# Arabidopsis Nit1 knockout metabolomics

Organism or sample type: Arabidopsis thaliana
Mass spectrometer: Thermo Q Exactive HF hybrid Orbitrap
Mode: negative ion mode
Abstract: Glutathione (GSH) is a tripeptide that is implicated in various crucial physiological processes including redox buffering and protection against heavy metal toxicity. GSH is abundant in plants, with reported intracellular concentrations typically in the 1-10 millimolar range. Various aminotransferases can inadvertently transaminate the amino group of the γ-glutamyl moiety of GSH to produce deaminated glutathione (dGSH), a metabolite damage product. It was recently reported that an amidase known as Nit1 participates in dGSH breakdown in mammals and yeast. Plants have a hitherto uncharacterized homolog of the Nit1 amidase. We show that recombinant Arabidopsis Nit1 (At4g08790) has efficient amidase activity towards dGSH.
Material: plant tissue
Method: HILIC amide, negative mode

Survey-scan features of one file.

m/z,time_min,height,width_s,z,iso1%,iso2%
100.932,4.58,7.1e5,3,-,-,-
146.965,4.58,6.2e5,13,-,-,-
190.928,4.58,3.8e5,19,-,-,-
211.028,4.58,2.7e5,4,-,-,-
187.860,4.61,1.1e6,9,-,-,-
311.135,4.61,3.1e6,7,1,14,-
112.987,4.61,2.4e6,1,-,-,-
132.867,4.61,1.5e6,8,-,-,-
214.880,4.61,7.9e5,9,-,-,-
189.857,4.61,6.8e5,9,-,-,-
128.958,4.61,3.4e5,7,-,-,-
167.055,4.62,2.8e6,4,1,7,2
325.114,4.62,1.5e6,8,-,-,-
134.864,4.62,1.1e6,22,-,-,-
162.939,4.62,4.4e5,10,-,-,-
322.094,4.62,4.3e5,9,-,-,-
342.104,4.62,3.5e5,2,-,-,-
146.938,4.62,3.3e5,19,-,-,-
91.002,4.64,1.9e6,8,-,-,-
61.989,4.64,2.4e5,2,-,-,-
127.003,4.65,4.3e5,3,-,-,-
83.013,4.66,3.2e6,2,-,-,-
385.151,4.67,1.9e6,4,1,21,-
256.020,4.67,1.8e6,7,-,-,-
122.975,4.67,1.4e6,5,-,-,-
391.033,4.67,6.4e5,4,-,-,-
400.945,4.67,5.4e5,4,-,-,-
182.969,4.67,5.4e5,7,-,-,-
155.034,4.67,5.3e5,6,-,-,-
136.862,4.67,5.1e5,22,-,-,-
256.046,4.67,4.8e5,5,-,-,-
88.987,4.67,4.1e5,4,-,-,-
284.041,4.67,3.6e5,4,-,-,-
163.006,4.67,3.2e5,3,-,-,-
359.099,4.67,3.1e5,4,-,-,-
113.990,4.68,1.0e6,4,-,-,-
287.005,4.68,9.1e5,5,-,-,-
275.041,4.68,7.6e5,6,-,-,-
127.003,4.68,6.0e5,6,-,-,-
254.000,4.68,5.6e5,7,-,-,-
